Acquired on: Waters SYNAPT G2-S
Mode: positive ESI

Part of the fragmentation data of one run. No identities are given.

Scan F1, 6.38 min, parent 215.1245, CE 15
peak_mz | I
:-: | :-:
215.1236 | 100
156.9913 | 79
72.9652 | 50
113.9646 | 38
118.0658 | 33
125.9177 | 27
184.1102 | 23

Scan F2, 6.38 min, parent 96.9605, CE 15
peak_mz | I
:-: | :-:
58.8879 | 100

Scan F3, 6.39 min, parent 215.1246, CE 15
peak_mz | I
:-: | :-:
215.1213 | 100
215.1272 | 97
143.0693 | 71
136.9297 | 69
207.0562 | 60
118.0635 | 40
113.0565 | 33
118.9191 | 28
97.8657 | 25

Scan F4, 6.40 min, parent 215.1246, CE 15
peak_mz | I
:-: | :-:
215.1241 | 100
118.9185 | 28
155.0718 | 25
170.1040 | 14
74.9197 | 12
130.9195 | 8

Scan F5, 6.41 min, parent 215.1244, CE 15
peak_mz | I
:-: | :-:
215.1250 | 100
154.9831 | 87
194.8521 | 72
210.7710 | 54
118.0665 | 48
118.9195 | 46
136.9344 | 46
146.9193 | 46
172.9653 | 37
174.9820 | 37
88.0707 | 35

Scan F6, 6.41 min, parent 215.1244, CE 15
peak_mz | I
:-: | :-:
215.1258 | 100
202.1202 | 91
91.0092 | 35
137.9625 | 35

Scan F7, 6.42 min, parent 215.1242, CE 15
peak_mz | I
:-: | :-:
215.1226 | 100
136.9306 | 35
197.0690 | 35
88.9327 | 26
124.9446 | 21
95.1046 | 20
208.8671 | 17
106.9554 | 17
80.9347 | 15
97.9424 | 15
112.8476 | 15
151.9091 | 15
178.9120 | 15

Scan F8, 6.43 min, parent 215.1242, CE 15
peak_mz | I
:-: | :-:
118.9207 | 100
215.1268 | 92
90.0464 | 63
77.0382 | 59
56.9423 | 51
115.9622 | 40
201.0463 | 35

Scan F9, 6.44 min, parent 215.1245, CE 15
peak_mz | I
:-: | :-:
215.1240 | 100
136.9272 | 49
104.1129 | 46
84.0243 | 34
121.9758 | 30
159.1150 | 24
124.9141 | 21
114.9636 | 20
69.8937 | 20
134.9383 | 19
187.0451 | 19
211.8815 | 19
165.1688 | 18
156.2019 | 17

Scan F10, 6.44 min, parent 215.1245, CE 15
peak_mz | I
:-: | :-:
215.1220 | 100
118.9194 | 10
97.9655 | 10

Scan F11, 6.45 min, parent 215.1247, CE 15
peak_mz | I
:-: | :-:
128.9622 | 100
215.1219 | 98
215.1272 | 83
134.9438 | 53
137.8930 | 49
140.9589 | 49
189.0894 | 49
157.9234 | 48
196.0418 | 47
118.9200 | 41
65.9563 | 38
203.1435 | 38
72.9354 | 37
123.1615 | 34

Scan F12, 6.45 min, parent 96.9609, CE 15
peak_mz | I
:-: | :-:
77.6571 | 100

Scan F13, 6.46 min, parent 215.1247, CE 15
peak_mz | I
:-: | :-:
146.1026 | 100
202.7584 | 62
122.9482 | 54
134.8914 | 53
169.9974 | 45
134.9405 | 41
156.8660 | 27

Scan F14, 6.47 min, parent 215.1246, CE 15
peak_mz | I
:-: | :-:
188.1626 | 100
215.1244 | 60
117.9566 | 58
129.0719 | 41
102.9251 | 32
178.0641 | 30
75.9232 | 29
101.9416 | 27
106.9531 | 27
160.1169 | 26
136.9313 | 23
111.0408 | 22
110.9790 | 21
143.9309 | 21

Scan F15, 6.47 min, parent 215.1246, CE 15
peak_mz | I
:-: | :-:
215.1245 | 100
118.9187 | 80
78.9483 | 43
133.9061 | 32

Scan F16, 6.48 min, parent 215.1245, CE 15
peak_mz | I
:-: | :-:
215.1241 | 100
188.0822 | 64
138.9483 | 55
109.1052 | 30
208.8763 | 27
117.0572 | 25
58.0257 | 25
60.9263 | 21
204.8754 | 18
118.0647 | 16
206.8281 | 16
159.0199 | 15

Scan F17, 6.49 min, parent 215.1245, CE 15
peak_mz | I
:-: | :-:
215.1267 | 100
131.0530 | 46
116.9296 | 27

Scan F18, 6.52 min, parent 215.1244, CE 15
peak_mz | I
:-: | :-:
215.1226 | 100
82.0428 | 72
146.8261 | 49
195.0884 | 36
90.1198 | 27
106.9735 | 27
200.0929 | 24
136.9288 | 17

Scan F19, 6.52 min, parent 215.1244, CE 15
peak_mz | I
:-: | :-:
117.0545 | 100
135.9265 | 84
118.9176 | 59
215.1246 | 39
141.0088 | 29
171.0301 | 27

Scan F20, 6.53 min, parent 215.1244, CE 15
peak_mz | I
:-: | :-:
215.1226 | 100
127.1469 | 79
98.9969 | 64
136.9307 | 49
112.9891 | 45
154.9764 | 31
207.8766 | 31
212.1339 | 21
106.9588 | 20
112.9852 | 12

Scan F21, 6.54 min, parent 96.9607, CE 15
peak_mz | I
:-: | :-:
55.8600 | 100

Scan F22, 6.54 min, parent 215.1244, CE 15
peak_mz | I
:-: | :-:
128.9771 | 100
215.1277 | 92
192.0821 | 39
118.0671 | 33
211.8782 | 33

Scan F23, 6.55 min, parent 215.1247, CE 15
peak_mz | I
:-: | :-:
215.1252 | 100
152.9629 | 63
175.8715 | 62
136.9348 | 49
97.1255 | 44
53.0605 | 44
155.0664 | 43
76.1001 | 35
96.8880 | 35
161.0757 | 35
132.9027 | 33
192.1778 | 33
173.1072 | 32
190.0176 | 30

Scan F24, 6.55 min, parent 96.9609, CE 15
peak_mz | I
:-: | :-:
93.1406 | 100
64.2699 | 53

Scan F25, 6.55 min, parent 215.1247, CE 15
peak_mz | I
:-: | :-:
215.1219 | 100
136.9297 | 64
111.0445 | 53
100.9352 | 51
189.1150 | 36

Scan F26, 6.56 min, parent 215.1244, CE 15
peak_mz | I
:-: | :-:
215.1237 | 100
141.0109 | 58
105.0147 | 43
112.9629 | 38
77.0436 | 35
160.0704 | 26
136.0463 | 25
82.8668 | 15
137.0120 | 13
177.8616 | 12

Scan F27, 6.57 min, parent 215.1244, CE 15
peak_mz | I
:-: | :-:
200.8542 | 100
204.0223 | 80
116.9311 | 73
100.9286 | 70
96.9392 | 62
134.9724 | 62
171.0061 | 58
108.9697 | 45
100.9150 | 38

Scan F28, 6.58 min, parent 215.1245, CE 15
peak_mz | I
:-: | :-:
215.1214 | 100
106.0771 | 94
189.0697 | 38
202.1429 | 34
96.9611 | 32
94.0542 | 29
215.1275 | 25
127.0542 | 19
123.0876 | 18
79.0338 | 17
171.1477 | 16

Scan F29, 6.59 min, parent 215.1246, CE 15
peak_mz | I
:-: | :-:
215.1216 | 100
118.9200 | 30
128.0505 | 26
153.0751 | 25
162.9031 | 19
58.9987 | 17
141.0111 | 17
129.9325 | 13
98.8957 | 12
205.8831 | 12

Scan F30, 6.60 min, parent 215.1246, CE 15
peak_mz | I
:-: | :-:
215.1241 | 100
118.9190 | 41
107.0730 | 35
136.9296 | 22
126.9721 | 20

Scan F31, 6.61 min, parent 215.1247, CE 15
peak_mz | I
:-: | :-:
215.1226 | 100
146.9024 | 42
141.0056 | 35
185.0135 | 34
117.9342 | 33
110.0722 | 29
97.9623 | 28
134.9396 | 28
148.1871 | 24
52.9952 | 23
198.0515 | 23
53.0784 | 20

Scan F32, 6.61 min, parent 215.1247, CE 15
peak_mz | I
:-: | :-:
125.0289 | 100
177.0873 | 90
118.9225 | 47
124.8985 | 45
101.9474 | 25

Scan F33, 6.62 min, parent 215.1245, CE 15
peak_mz | I
:-: | :-:
88.0058 | 100
164.1412 | 71
177.1003 | 66
215.1239 | 60
118.9207 | 53
199.0963 | 52
147.8990 | 47
131.8675 | 40
190.1202 | 39
168.7991 | 34
185.9642 | 32
122.1256 | 32
195.1846 | 26

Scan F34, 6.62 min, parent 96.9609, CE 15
peak_mz | I
:-: | :-:
68.6040 | 100
70.5933 | 47

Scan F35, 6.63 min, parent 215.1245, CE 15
peak_mz | I
:-: | :-:
152.4317 | 100
72.9372 | 82
118.9206 | 39
215.1277 | 39

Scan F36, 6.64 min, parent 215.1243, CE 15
peak_mz | I
:-: | :-:
215.1251 | 100
118.9214 | 81
136.9317 | 58
185.9067 | 47
191.8703 | 36
181.9893 | 33
167.8074 | 32
124.1412 | 27
134.9421 | 20
145.0628 | 17

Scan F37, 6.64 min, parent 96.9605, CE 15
peak_mz | I
:-: | :-:
78.5779 | 100

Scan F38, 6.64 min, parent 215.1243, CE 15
peak_mz | I
:-: | :-:
118.9207 | 100
215.1225 | 33
203.1435 | 26
189.9361 | 21
119.1352 | 18
215.1269 | 14

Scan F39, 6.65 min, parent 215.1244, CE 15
peak_mz | I
:-: | :-:
215.1220 | 100
136.9292 | 36
156.9992 | 33
145.8558 | 26
130.9255 | 21
143.0712 | 17
133.0654 | 13

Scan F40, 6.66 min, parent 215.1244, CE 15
peak_mz | I
:-: | :-:
215.1219 | 100
162.0431 | 91
159.0203 | 49
121.9240 | 45
59.0768 | 38
118.9218 | 30
133.1779 | 28
215.1275 | 28

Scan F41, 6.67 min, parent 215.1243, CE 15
peak_mz | I
:-: | :-:
185.1028 | 100
215.1246 | 100
190.0951 | 96
59.0703 | 90
62.9548 | 80
102.8524 | 78
136.9297 | 68
186.9689 | 64
195.7880 | 54
122.9482 | 50
154.9766 | 50
159.0268 | 50
170.1427 | 46
123.9458 | 38

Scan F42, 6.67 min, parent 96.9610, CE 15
peak_mz | I
:-: | :-:
67.0889 | 100

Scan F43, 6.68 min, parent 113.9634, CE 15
peak_mz | I
:-: | :-:
110.8058 | 100

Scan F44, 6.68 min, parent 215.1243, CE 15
peak_mz | I
:-: | :-:
191.2095 | 100
155.0736 | 70
173.0833 | 51
200.0367 | 47
199.0955 | 39
136.9308 | 38
130.8824 | 35
118.0635 | 35
164.0602 | 30
89.8605 | 29
112.9928 | 22
136.9341 | 12

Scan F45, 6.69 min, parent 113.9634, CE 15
peak_mz | I
:-: | :-:
56.5221 | 100

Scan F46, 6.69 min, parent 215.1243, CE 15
peak_mz | I
:-: | :-:
215.1220 | 100
121.0685 | 96
188.0715 | 81
156.8815 | 68
121.1036 | 66
157.1116 | 66
122.1392 | 51
112.8976 | 38

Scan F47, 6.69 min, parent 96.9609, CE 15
peak_mz | I
:-: | :-:
51.3842 | 100

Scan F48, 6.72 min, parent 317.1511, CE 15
peak_mz | I
:-: | :-:
137.0214 | 100
141.0695 | 100
104.0154 | 60
88.0224 | 58
148.9103 | 58
317.1495 | 57
57.0684 | 54
262.1268 | 54
72.0440 | 52
216.8593 | 50
61.0120 | 48
227.8736 | 48
156.8896 | 48
179.1859 | 43

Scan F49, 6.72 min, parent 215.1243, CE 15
peak_mz | I
:-: | :-:
92.9012 | 100
134.9421 | 100
117.0706 | 71
215.1245 | 71
116.9323 | 57

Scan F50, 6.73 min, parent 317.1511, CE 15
peak_mz | I
:-: | :-:
317.1472 | 100
126.0755 | 51
317.1526 | 48
151.0397 | 30
284.0841 | 30
257.8489 | 29
142.0848 | 26
216.0824 | 26
243.1099 | 25
262.1284 | 23
140.8707 | 22
155.8620 | 21
113.0617 | 21
72.0423 | 18

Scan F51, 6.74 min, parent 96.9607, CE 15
peak_mz | I
:-: | :-:
53.9304 | 100
68.1357 | 56
50.2878 | 46
57.3630 | 44
59.3608 | 44
86.7594 | 41

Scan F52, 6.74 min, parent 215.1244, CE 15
peak_mz | I
:-: | :-:
106.8961 | 100
138.9830 | 57
118.9198 | 37
201.0430 | 28
205.0231 | 25
136.9282 | 23

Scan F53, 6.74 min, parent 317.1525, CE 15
peak_mz | I
:-: | :-:
317.1522 | 100
99.0535 | 36
241.1378 | 23
209.8708 | 14
166.0453 | 13
113.0581 | 12
194.8808 | 12
72.0459 | 12
212.8290 | 12
188.9834 | 9
261.1260 | 9
158.8860 | 9
249.2436 | 9
206.8264 | 8

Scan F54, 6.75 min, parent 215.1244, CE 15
peak_mz | I
:-: | :-:
215.1229 | 100
136.9310 | 42
111.9826 | 24
91.0528 | 21
73.9468 | 21
131.1055 | 19

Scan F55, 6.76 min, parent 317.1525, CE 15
peak_mz | I
:-: | :-:
61.0116 | 100
206.8243 | 66
155.0704 | 45
116.0344 | 40
85.0672 | 36
317.1517 | 36
57.0311 | 35
257.0937 | 33
132.0660 | 30
72.0440 | 28
116.8938 | 22
98.0229 | 22
110.0370 | 20
180.8662 | 20

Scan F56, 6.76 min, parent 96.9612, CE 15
peak_mz | I
:-: | :-:
87.0018 | 100
50.6159 | 93
68.1137 | 88
91.3041 | 54
53.5910 | 52
89.1217 | 44

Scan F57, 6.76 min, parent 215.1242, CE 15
peak_mz | I
:-: | :-:
141.9580 | 100
136.9251 | 100
92.9005 | 71
96.9622 | 63
136.9323 | 48
180.9162 | 40
166.9506 | 35
85.9434 | 31
175.1515 | 29

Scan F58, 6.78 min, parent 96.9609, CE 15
peak_mz | I
:-: | :-:
71.6253 | 100
88.2108 | 54
68.9732 | 37
52.2076 | 35
90.8011 | 32
68.9214 | 29
60.6281 | 24
62.5586 | 24
79.7814 | 24
57.6824 | 21

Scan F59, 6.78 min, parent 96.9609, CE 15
peak_mz | I
:-: | :-:
70.4809 | 100

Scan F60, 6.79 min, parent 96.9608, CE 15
peak_mz | I
:-: | :-:
82.4357 | 100
59.1801 | 39
74.7515 | 25
67.5521 | 20
87.6362 | 13
58.2498 | 12

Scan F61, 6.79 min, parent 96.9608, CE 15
peak_mz | I
:-: | :-:
71.1605 | 100

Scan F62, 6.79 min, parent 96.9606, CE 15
peak_mz | I
:-: | :-:
68.4964 | 100
73.1427 | 60
61.0509 | 58
66.0189 | 57
82.3663 | 55
89.5033 | 49
52.1617 | 42
91.3230 | 42
62.6303 | 40
54.9460 | 34

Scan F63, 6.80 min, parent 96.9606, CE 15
peak_mz | I
:-: | :-:
82.9226 | 100
90.7446 | 63

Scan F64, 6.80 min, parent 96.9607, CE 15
peak_mz | I
:-: | :-:
91.4512 | 100
70.4318 | 54
92.4549 | 51
79.7258 | 30
94.3320 | 27
55.5279 | 24
83.4764 | 24
95.0659 | 22

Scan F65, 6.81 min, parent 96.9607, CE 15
peak_mz | I
:-: | :-:
84.2193 | 100

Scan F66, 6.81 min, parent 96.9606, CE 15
peak_mz | I
:-: | :-:
77.9020 | 100
73.0082 | 93

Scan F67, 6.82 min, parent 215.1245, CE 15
peak_mz | I
:-: | :-:
122.9506 | 100
65.0874 | 78
181.1161 | 67
186.1009 | 59
112.9919 | 53
136.9332 | 45
215.1214 | 43
146.9186 | 41
114.0492 | 35
50.9120 | 27

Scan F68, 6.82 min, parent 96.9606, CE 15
peak_mz | I
:-: | :-:
63.2220 | 100

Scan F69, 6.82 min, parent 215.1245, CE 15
peak_mz | I
:-: | :-:
215.1270 | 100
124.8938 | 32
201.0493 | 25
138.9083 | 21
141.0114 | 19
148.9343 | 17
188.0602 | 15
114.0638 | 13
158.9220 | 13
155.0799 | 12

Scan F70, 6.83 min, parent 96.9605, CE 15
peak_mz | I
:-: | :-:
63.1295 | 100
92.2238 | 61
51.7297 | 54
59.3201 | 52
60.1220 | 51
92.2989 | 39
50.1347 | 37
78.3646 | 37
75.2540 | 26

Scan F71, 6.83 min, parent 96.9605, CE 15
peak_mz | I
:-: | :-:
74.3684 | 100

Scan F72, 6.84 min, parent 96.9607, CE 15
peak_mz | I
:-: | :-:
89.5542 | 100
61.2962 | 89

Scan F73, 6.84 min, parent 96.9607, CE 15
peak_mz | I
:-: | :-:
77.2701 | 100

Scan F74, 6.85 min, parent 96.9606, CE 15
peak_mz | I
:-: | :-:
81.0584 | 100
65.5416 | 78
83.5890 | 61
79.1380 | 41
85.0474 | 39
59.6995 | 33
79.6365 | 33

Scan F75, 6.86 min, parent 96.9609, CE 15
peak_mz | I
:-: | :-:
68.4105 | 100
58.3149 | 87
65.9386 | 85
71.9062 | 80
62.7792 | 79
70.9850 | 66
68.5338 | 63
68.5555 | 50
84.7526 | 47

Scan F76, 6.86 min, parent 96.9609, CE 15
peak_mz | I
:-: | :-:
63.5160 | 100

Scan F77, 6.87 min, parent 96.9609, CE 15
peak_mz | I
:-: | :-:
60.9233 | 100
88.0938 | 98
60.1898 | 95
66.7397 | 60
91.2626 | 45
64.6652 | 43
90.4126 | 43
63.6311 | 38
85.9723 | 38
55.5343 | 36
78.3563 | 36
92.1593 | 33

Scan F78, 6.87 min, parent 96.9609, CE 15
peak_mz | I
:-: | :-:
73.0428 | 100
67.1514 | 36

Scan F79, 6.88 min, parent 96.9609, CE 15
peak_mz | I
:-: | :-:
53.9927 | 100
90.2164 | 71
66.4910 | 46
64.7546 | 45
60.4819 | 36
85.9895 | 35
66.1260 | 25
57.6265 | 21

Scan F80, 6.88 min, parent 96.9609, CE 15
peak_mz | I
:-: | :-:
51.7019 | 100
91.9748 | 47

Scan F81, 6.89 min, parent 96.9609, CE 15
peak_mz | I
:-: | :-:
84.9238 | 100
76.2358 | 84
56.0729 | 69
70.9224 | 50
58.2707 | 35
64.6441 | 27

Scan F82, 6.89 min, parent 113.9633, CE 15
peak_mz | I
:-: | :-:
90.9533 | 100
110.8453 | 85
99.9844 | 76
95.0787 | 65

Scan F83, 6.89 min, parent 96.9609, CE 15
peak_mz | I
:-: | :-:
56.2794 | 100

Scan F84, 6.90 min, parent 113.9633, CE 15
peak_mz | I
:-: | :-:
72.9385 | 100

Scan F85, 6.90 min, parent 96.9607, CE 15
peak_mz | I
:-: | :-:
70.2899 | 100
81.6300 | 76
76.5098 | 71
66.4460 | 68
65.0770 | 56

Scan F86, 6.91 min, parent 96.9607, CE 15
peak_mz | I
:-: | :-:
94.3618 | 100

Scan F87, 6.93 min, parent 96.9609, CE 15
peak_mz | I
:-: | :-:
54.6900 | 100
89.6332 | 95
71.7771 | 82
85.9891 | 80
68.3009 | 69
66.4239 | 56
54.3817 | 54
85.2332 | 45
77.7409 | 36

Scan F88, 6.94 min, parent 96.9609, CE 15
peak_mz | I
:-: | :-:
94.7028 | 100

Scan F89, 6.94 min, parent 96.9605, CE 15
peak_mz | I
:-: | :-:
53.2336 | 100
58.4850 | 68
63.8313 | 35
77.4750 | 33
93.4563 | 25

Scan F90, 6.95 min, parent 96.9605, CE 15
peak_mz | I
:-: | :-:
94.2323 | 100
75.9048 | 31

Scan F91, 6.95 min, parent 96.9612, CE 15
peak_mz | I
:-: | :-:
62.6010 | 100
86.5030 | 72
63.5825 | 46
89.8521 | 43
54.2367 | 41
87.7801 | 30
71.6192 | 28
